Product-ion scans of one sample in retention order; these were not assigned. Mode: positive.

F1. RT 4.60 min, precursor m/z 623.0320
- 195.0613 | 4
- 287.9254 | 5
- 289.9277 | 4
- 331.9390 | 8
- 336.1076 | 5
- 351.9492 | 6
- 393.9590 | 18
- 413.9666 | 11
- 415.9669 | 11
- 455.9843 | 14
- 457.9765 | 6
- 475.9865 | 18
- 477.9830 | 36
- 478.9763 | 4
- 540.0032 | 89
- 541.0062 | 9
- 558.0143 | 29
- 623.0321 | 100

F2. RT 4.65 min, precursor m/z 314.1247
- 86.9947 | 5
- 98.9330 | 5
- 104.9901 | 6
- 134.9615 | 3
- 149.0234 | 17
- 150.0193 | 3
- 184.0811 | 10
- 212.0788 | 8
- 256.2400 | 8
- 268.0771 | 100
- 269.0806 | 16
- 286.0872 | 9

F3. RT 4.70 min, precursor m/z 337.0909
- 195.0599 | 93
- 292.9630 | 87
- 308.0773 | 100
- 335.1696 | 54

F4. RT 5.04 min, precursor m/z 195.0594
- 83.0118 | 7
- 108.9967 | 4
- 110.0287 | 24
- 123.0029 | 14
- 138.0290 | 100
- 139.0313 | 5
- 195.0595 | 27

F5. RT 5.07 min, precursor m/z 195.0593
- 83.0116 | 6
- 108.9968 | 4
- 110.0285 | 24
- 123.0027 | 14
- 138.0291 | 100
- 139.0317 | 6
- 195.0593 | 27

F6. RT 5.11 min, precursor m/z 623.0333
- 289.9238 | 5
- 331.9414 | 8
- 351.9492 | 9
- 353.9421 | 5
- 393.9608 | 17
- 413.9675 | 9
- 415.9654 | 8
- 455.9842 | 17
- 457.9774 | 5
- 475.9855 | 18
- 477.9820 | 34
- 478.9892 | 4
- 540.0039 | 89
- 541.0027 | 6
- 558.0133 | 30
- 623.0310 | 100

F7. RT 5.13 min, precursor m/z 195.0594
- 83.0115 | 6
- 108.9968 | 4
- 110.0287 | 23
- 123.0028 | 13
- 138.0290 | 100
- 139.0319 | 5
- 195.0594 | 27

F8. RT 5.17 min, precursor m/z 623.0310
- 289.9252 | 5
- 331.9402 | 10
- 351.9471 | 6
- 353.9435 | 5
- 373.9522 | 4
- 393.9613 | 16
- 413.9687 | 9
- 415.9629 | 11
- 455.9799 | 21
- 457.9732 | 6
- 475.9874 | 18
- 477.9828 | 30
- 540.0024 | 81
- 541.0096 | 9
- 558.0142 | 33
- 559.0088 | 5
- 623.0322 | 100

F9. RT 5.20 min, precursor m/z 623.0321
- 125.9516 | 4
- 269.9167 | 4
- 289.9252 | 6
- 291.9212 | 4
- 331.9380 | 7
- 351.9464 | 6
- 353.9435 | 5
- 393.9597 | 17
- 413.9681 | 12
- 415.9635 | 13
- 455.9798 | 15
- 457.9748 | 6
- 475.9876 | 23
- 477.9842 | 33
- 540.0034 | 92
- 541.0070 | 12
- 558.0175 | 31
- 623.0320 | 100

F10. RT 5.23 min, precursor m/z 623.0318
- 269.9158 | 5
- 291.9186 | 7
- 331.9389 | 10
- 351.9477 | 8
- 352.9326 | 5
- 353.9432 | 5
- 393.9599 | 18
- 413.9663 | 14
- 415.9617 | 13
- 455.9791 | 20
- 457.9762 | 6
- 475.9870 | 24
- 477.9834 | 40
- 540.0031 | 90
- 541.0063 | 11
- 558.0135 | 29
- 559.0178 | 5
- 623.0336 | 100

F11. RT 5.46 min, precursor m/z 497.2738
- 104.9478 | 6
- 118.9292 | 5
- 134.9632 | 6
- 195.0593 | 23
- 196.0639 | 4
- 441.2094 | 28
- 442.2117 | 9
- 497.2750 | 100

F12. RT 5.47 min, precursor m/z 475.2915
- 104.9518 | 5
- 134.9633 | 10
- 160.9875 | 6
- 186.9642 | 5
- 195.0591 | 14
- 251.0248 | 100
- 252.0294 | 7
- 307.0925 | 91
- 308.0966 | 14
- 363.1591 | 77
- 364.1639 | 12
- 419.2244 | 12
- 473.3384 | 9

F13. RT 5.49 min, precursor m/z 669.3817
- 138.0286 | 4
- 195.0592 | 100
- 196.0623 | 14
- 363.1612 | 10

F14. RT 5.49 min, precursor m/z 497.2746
- 104.9481 | 10
- 107.9241 | 7
- 128.9146 | 6
- 134.9634 | 7
- 195.0589 | 32
- 235.0349 | 5
- 308.0916 | 7
- 441.2090 | 38
- 442.2159 | 13
- 495.2698 | 5
- 497.2741 | 100

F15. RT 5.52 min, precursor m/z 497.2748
- 134.9641 | 5
- 161.9907 | 2
- 186.9671 | 4
- 195.0601 | 8
- 196.0611 | 2
- 235.0342 | 2
- 242.9949 | 2
- 305.2245 | 3
- 385.1404 | 4
- 441.2097 | 20
- 442.2110 | 6
- 497.2751 | 100

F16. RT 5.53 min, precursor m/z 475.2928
- 195.0587 | 9
- 251.0254 | 97
- 252.0304 | 11
- 269.0360 | 5
- 307.0928 | 100
- 308.0977 | 14
- 363.1601 | 87
- 364.1646 | 24
- 419.2251 | 8
- 473.3355 | 7

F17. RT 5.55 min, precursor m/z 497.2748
- 134.9646 | 4
- 195.0586 | 5
- 196.0650 | 1
- 228.9776 | 1
- 385.1397 | 4
- 441.2102 | 32
- 442.2134 | 9
- 443.2111 | 2
- 497.2737 | 100

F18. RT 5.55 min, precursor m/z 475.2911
- 195.0586 | 4
- 251.0243 | 85
- 252.0279 | 12
- 307.0931 | 100
- 308.0978 | 13
- 363.1603 | 74
- 364.1631 | 19
- 365.1720 | 4
- 419.2242 | 5
- 473.3373 | 5

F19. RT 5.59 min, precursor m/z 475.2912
- 251.0252 | 92
- 252.0274 | 8
- 307.0939 | 100
- 308.0954 | 16
- 363.1611 | 79
- 364.1653 | 17
- 419.2273 | 3
- 420.2314 | 5
- 473.3318 | 3

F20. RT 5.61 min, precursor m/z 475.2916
- 104.9479 | 4
- 107.9213 | 5
- 146.9687 | 6
- 160.9855 | 4
- 174.9841 | 5
- 195.0589 | 10
- 196.0680 | 4
- 251.0255 | 100
- 252.0396 | 7
- 269.0375 | 5
- 307.0937 | 95
- 308.0959 | 19
- 363.1602 | 85
- 364.1640 | 24
- 419.2235 | 7
- 473.2781 | 4
- 473.3301 | 5

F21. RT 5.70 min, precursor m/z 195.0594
- 83.0117 | 7
- 108.9970 | 4
- 110.0287 | 25
- 123.0027 | 14
- 138.0292 | 100
- 139.0322 | 5
- 195.0594 | 28

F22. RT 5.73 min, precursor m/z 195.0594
- 83.0115 | 7
- 108.9964 | 4
- 110.0286 | 25
- 123.0025 | 13
- 138.0291 | 100
- 139.0325 | 6
- 195.0593 | 29

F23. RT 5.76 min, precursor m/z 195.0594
- 83.0117 | 6
- 108.9970 | 4
- 110.0286 | 23
- 123.0029 | 13
- 138.0291 | 100
- 139.0317 | 6
- 195.0597 | 28

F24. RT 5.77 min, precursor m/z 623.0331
- 134.9644 | 4
- 195.0585 | 5
- 331.9412 | 5
- 351.9470 | 7
- 393.9605 | 15
- 395.9515 | 6
- 413.9697 | 9
- 415.9634 | 10
- 455.9767 | 18
- 457.9687 | 6
- 475.9909 | 20
- 477.9841 | 28
- 478.9963 | 5
- 540.0029 | 74
- 541.0060 | 7
- 558.0148 | 29
- 623.0311 | 100

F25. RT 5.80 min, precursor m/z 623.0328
- 289.9245 | 10
- 291.9225 | 5
- 331.9390 | 8
- 349.9507 | 5
- 351.9495 | 8
- 393.9593 | 18
- 395.9575 | 6
- 413.9682 | 15
- 415.9605 | 15
- 455.9777 | 25
- 457.9778 | 6
- 475.9888 | 15
- 477.9829 | 42
- 478.9886 | 6
- 540.0041 | 91
- 541.0067 | 13
- 558.0143 | 30
- 623.0326 | 100

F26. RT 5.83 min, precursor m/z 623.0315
- 134.9636 | 5
- 269.9188 | 5
- 331.9370 | 8
- 333.9363 | 5
- 351.9448 | 7
- 353.9476 | 5
- 393.9590 | 20
- 395.9535 | 5
- 413.9624 | 9
- 415.9664 | 12
- 455.9817 | 15
- 457.9754 | 5
- 475.9851 | 21
- 477.9836 | 38
- 540.0031 | 92
- 540.9963 | 9
- 558.0162 | 38
- 623.0316 | 100

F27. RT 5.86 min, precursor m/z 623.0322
- 134.9655 | 6
- 329.9421 | 4
- 331.9380 | 7
- 351.9461 | 5
- 353.9418 | 6
- 373.9528 | 6
- 393.9586 | 14
- 395.9597 | 5
- 413.9686 | 8
- 415.9619 | 11
- 455.9780 | 15
- 457.9696 | 8
- 475.9853 | 16
- 477.9829 | 34
- 540.0040 | 100
- 541.0032 | 13
- 558.0116 | 31
- 623.0316 | 98

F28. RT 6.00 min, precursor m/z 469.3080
- 120.9466 | 5
- 128.9145 | 9
- 160.9831 | 10
- 184.8599 | 23
- 195.0601 | 16
- 469.3072 | 100

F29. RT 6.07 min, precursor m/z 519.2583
- 104.9500 | 8
- 107.9250 | 4
- 128.9158 | 6
- 134.9656 | 4
- 160.9886 | 2
- 184.8584 | 11
- 186.9652 | 5
- 195.0610 | 6
- 211.0076 | 3
- 224.8556 | 3
- 268.9774 | 3
- 519.2569 | 100

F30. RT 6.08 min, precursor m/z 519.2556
- 104.9481 | 6
- 134.9659 | 6
- 175.0042 | 4
- 176.0318 | 3
- 176.9813 | 3
- 184.8590 | 4
- 186.9654 | 10
- 195.0596 | 4
- 268.9808 | 3
- 519.2569 | 100

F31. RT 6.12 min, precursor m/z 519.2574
- 104.9493 | 4
- 107.9239 | 4
- 128.9137 | 5
- 160.9867 | 5
- 184.8599 | 13
- 186.9636 | 3
- 195.0581 | 5
- 269.8492 | 3
- 296.8855 | 4
- 519.2554 | 100

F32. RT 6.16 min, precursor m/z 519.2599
- 104.9484 | 5
- 107.9218 | 4
- 120.9476 | 4
- 128.9152 | 4
- 134.9657 | 3
- 184.8588 | 12
- 186.9657 | 4
- 195.0599 | 2
- 268.9818 | 3
- 517.3885 | 3
- 519.2574 | 100

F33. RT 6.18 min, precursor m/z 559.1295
- 107.9240 | 6
- 134.9666 | 7
- 148.9808 | 4
- 162.8718 | 6
- 184.8584 | 16
- 185.8583 | 5
- 186.9673 | 6
- 195.0589 | 15
- 223.0404 | 4
- 228.9597 | 9
- 299.0413 | 7
- 300.0539 | 5
- 301.1966 | 11
- 357.0500 | 6
- 519.2620 | 10
- 557.3279 | 5
- 557.4116 | 5
- 559.1294 | 100

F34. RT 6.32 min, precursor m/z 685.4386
- 134.9680 | 5
- 184.8589 | 16
- 195.0590 | 20
- 226.8556 | 5
- 228.9558 | 7
- 242.8260 | 10
- 266.8716 | 7
- 269.8454 | 6
- 346.7802 | 13
- 347.7731 | 6
- 519.2588 | 42
- 520.2622 | 15
- 685.4396 | 100

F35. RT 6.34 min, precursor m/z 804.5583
- 86.0490 | 7
- 146.9460 | 100
- 184.8602 | 8
- 195.0601 | 11
- 465.2322 | 7
- 502.3250 | 6
- 519.2593 | 5
- 599.4993 | 19
- 600.5076 | 12
- 603.5398 | 7
- 621.4870 | 65
- 622.4855 | 23
- 623.4945 | 19
- 625.5131 | 12
- 745.4851 | 43
- 746.4900 | 20
- 749.5110 | 8
- 804.5586 | 72

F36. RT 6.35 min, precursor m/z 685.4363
- 134.9667 | 6
- 184.8599 | 15
- 195.0596 | 9
- 284.7933 | 7
- 346.7778 | 11
- 519.2590 | 33
- 520.2607 | 19
- 685.4373 | 100

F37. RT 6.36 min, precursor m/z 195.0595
- 83.0120 | 5
- 108.9967 | 3
- 110.0289 | 27
- 123.0026 | 15
- 138.0292 | 100
- 139.0319 | 5
- 195.0595 | 31

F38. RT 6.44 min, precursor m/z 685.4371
- 120.9449 | 4
- 124.0443 | 4
- 160.9881 | 5
- 184.8586 | 18
- 195.0613 | 8
- 228.9569 | 4
- 284.7951 | 5
- 348.0874 | 5
- 446.7020 | 8
- 519.2600 | 13
- 520.2649 | 12
- 685.4396 | 100

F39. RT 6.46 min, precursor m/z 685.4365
- 107.9237 | 3
- 184.8590 | 18
- 186.9659 | 4
- 195.0562 | 8
- 196.0604 | 4
- 346.7751 | 7
- 347.7710 | 5
- 519.2570 | 13
- 520.2629 | 5
- 685.4406 | 100

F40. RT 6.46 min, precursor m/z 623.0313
- 134.9652 | 7
- 184.8562 | 8
- 195.0577 | 7
- 284.7950 | 8
- 329.9441 | 6
- 331.9415 | 10
- 346.7742 | 10
- 393.9645 | 11
- 413.9645 | 10
- 415.9619 | 11
- 455.9794 | 18
- 457.9799 | 6
- 475.9842 | 17
- 477.9804 | 39
- 540.0034 | 94
- 541.0093 | 11
- 558.0154 | 40
- 623.0317 | 100

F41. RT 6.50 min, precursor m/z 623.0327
- 184.8595 | 21
- 289.9272 | 10
- 331.9410 | 8
- 351.9381 | 7
- 353.9441 | 6
- 391.9645 | 7
- 393.9615 | 22
- 395.9606 | 6
- 413.9686 | 11
- 415.9598 | 13
- 455.9792 | 15
- 457.9765 | 6
- 475.9889 | 17
- 477.9841 | 28
- 540.0043 | 80
- 541.0048 | 7
- 558.0165 | 32
- 623.0308 | 100

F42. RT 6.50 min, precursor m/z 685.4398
- 104.9473 | 4
- 134.9643 | 3
- 184.8593 | 11
- 195.0581 | 6
- 228.9585 | 4
- 268.9701 | 5
- 307.2120 | 3
- 346.7778 | 13
- 446.7104 | 4
- 447.7083 | 6
- 519.2581 | 18
- 520.2615 | 4
- 683.4573 | 4
- 685.4393 | 100

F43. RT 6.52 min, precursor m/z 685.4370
- 160.9875 | 5
- 184.8578 | 13
- 195.0610 | 8
- 242.8205 | 3
- 284.7900 | 3
- 344.7797 | 3
- 346.7776 | 14
- 446.7101 | 4
- 519.2561 | 8
- 685.4399 | 100

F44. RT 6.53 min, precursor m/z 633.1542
- 107.9233 | 7
- 184.8580 | 18
- 195.0564 | 6
- 223.0434 | 3
- 225.0343 | 4
- 268.9766 | 3
- 278.1637 | 3
- 284.9917 | 3
- 296.8852 | 4
- 301.0352 | 4
- 304.8547 | 3
- 329.2255 | 5
- 346.7746 | 14
- 347.7737 | 3
- 355.0510 | 3
- 357.0840 | 3
- 519.2625 | 3
- 633.1504 | 100

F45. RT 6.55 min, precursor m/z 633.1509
- 162.9995 | 5
- 184.8594 | 30
- 195.0603 | 8
- 284.7950 | 9
- 301.0433 | 6
- 329.2258 | 8
- 346.7712 | 13
- 356.0590 | 9
- 357.0507 | 18
- 404.7352 | 7
- 631.4044 | 5
- 631.5154 | 9
- 633.1503 | 100

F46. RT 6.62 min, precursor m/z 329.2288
- 80.8995 | 4
- 104.9488 | 11
- 162.9643 | 7
- 184.8602 | 100
- 185.8598 | 11

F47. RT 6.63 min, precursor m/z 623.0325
- 184.8602 | 17
- 245.9152 | 6
- 274.9174 | 8
- 284.7942 | 9
- 289.9266 | 7
- 331.9376 | 12
- 346.7769 | 7
- 393.9612 | 18
- 413.9644 | 10
- 415.9641 | 16
- 455.9760 | 11
- 475.9877 | 21
- 477.9821 | 33
- 540.0025 | 82
- 558.0129 | 25
- 559.0164 | 7
- 620.4134 | 7
- 623.0312 | 100

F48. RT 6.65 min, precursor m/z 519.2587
- 182.8622 | 3
- 184.8592 | 11
- 186.9654 | 2
- 195.0599 | 3
- 237.0265 | 2
- 251.1127 | 2
- 357.1509 | 2
- 377.1409 | 2
- 517.3669 | 5
- 517.4085 | 4
- 519.2587 | 100

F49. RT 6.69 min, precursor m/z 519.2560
- 104.9469 | 4
- 134.9652 | 3
- 184.8598 | 15
- 185.8565 | 2
- 195.0588 | 6
- 237.0118 | 3
- 251.1354 | 3
- 320.2355 | 2
- 516.4082 | 2
- 517.3463 | 2
- 517.3849 | 4
- 517.4165 | 4
- 519.2573 | 100

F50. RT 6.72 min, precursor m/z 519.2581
- 115.0310 | 2
- 128.9164 | 3
- 148.9816 | 2
- 184.8582 | 13
- 186.8541 | 2
- 186.9636 | 2
- 195.0623 | 8
- 224.8566 | 2
- 517.3679 | 2
- 519.2574 | 100

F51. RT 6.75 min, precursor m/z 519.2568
- 104.9486 | 3
- 132.9456 | 2
- 134.9646 | 3
- 162.9640 | 3
- 184.8584 | 11
- 185.8610 | 3
- 274.1383 | 2
- 517.3746 | 3
- 519.2567 | 100

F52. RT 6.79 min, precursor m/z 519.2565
- 107.9248 | 2
- 128.9138 | 2
- 134.9649 | 4
- 160.9873 | 2
- 175.0003 | 3
- 184.8594 | 23
- 185.8575 | 3
- 195.0611 | 3
- 279.9739 | 2
- 346.7676 | 2
- 399.0603 | 2
- 517.3657 | 3
- 517.4055 | 3
- 519.2574 | 100

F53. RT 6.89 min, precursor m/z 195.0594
- 83.0117 | 7
- 108.9960 | 4
- 110.0284 | 25
- 123.0028 | 13
- 138.0291 | 100
- 139.0324 | 6
- 195.0594 | 29

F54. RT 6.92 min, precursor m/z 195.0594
- 83.0117 | 7
- 108.9966 | 5
- 110.0286 | 26
- 123.0027 | 12
- 138.0291 | 100
- 139.0324 | 5
- 195.0592 | 27

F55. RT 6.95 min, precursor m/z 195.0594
- 83.0117 | 7
- 108.9967 | 4
- 110.0286 | 26
- 123.0027 | 15
- 138.0290 | 100
- 139.0319 | 5
- 195.0591 | 29

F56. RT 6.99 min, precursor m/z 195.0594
- 83.0118 | 5
- 108.9971 | 5
- 110.0285 | 26
- 123.0029 | 13
- 138.0291 | 100
- 139.0329 | 5
- 195.0596 | 31

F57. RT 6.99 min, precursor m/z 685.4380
- 120.9467 | 1
- 128.9126 | 1
- 134.9611 | 1
- 160.9837 | 2
- 182.8708 | 1
- 184.8585 | 5
- 185.8606 | 1
- 186.9673 | 1
- 266.8766 | 1
- 284.7948 | 1
- 346.7723 | 2
- 347.7763 | 1
- 446.7118 | 1
- 519.2574 | 7
- 520.2578 | 1
- 682.4370 | 1
- 683.4210 | 1
- 685.4380 | 100

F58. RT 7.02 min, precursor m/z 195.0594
- 83.0118 | 7
- 108.9969 | 5
- 110.0287 | 22
- 123.0023 | 12
- 138.0289 | 100
- 139.0312 | 5
- 195.0593 | 27

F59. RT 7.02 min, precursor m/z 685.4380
- 134.9642 | 1
- 163.0249 | 1
- 176.0341 | 1
- 184.8600 | 4
- 266.8793 | 1
- 284.7935 | 1
- 346.7737 | 2
- 446.7091 | 1
- 519.2563 | 7
- 520.2640 | 1
- 683.4719 | 1
- 685.4382 | 100

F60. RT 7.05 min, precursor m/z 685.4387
- 104.9496 | 2
- 120.9478 | 1
- 176.0371 | 1
- 184.8577 | 4
- 185.8590 | 1
- 266.8702 | 1
- 329.1419 | 1
- 346.7795 | 2
- 435.1924 | 1
- 484.8092 | 1
- 519.2582 | 6
- 520.2557 | 1
- 685.4396 | 100

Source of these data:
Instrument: impact HD
Preparation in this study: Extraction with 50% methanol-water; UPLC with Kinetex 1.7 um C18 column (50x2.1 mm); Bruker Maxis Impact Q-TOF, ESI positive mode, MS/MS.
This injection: run type: pooled QC
Project: Paenibacillus and Pseudomonas | coffee culture | MS POS
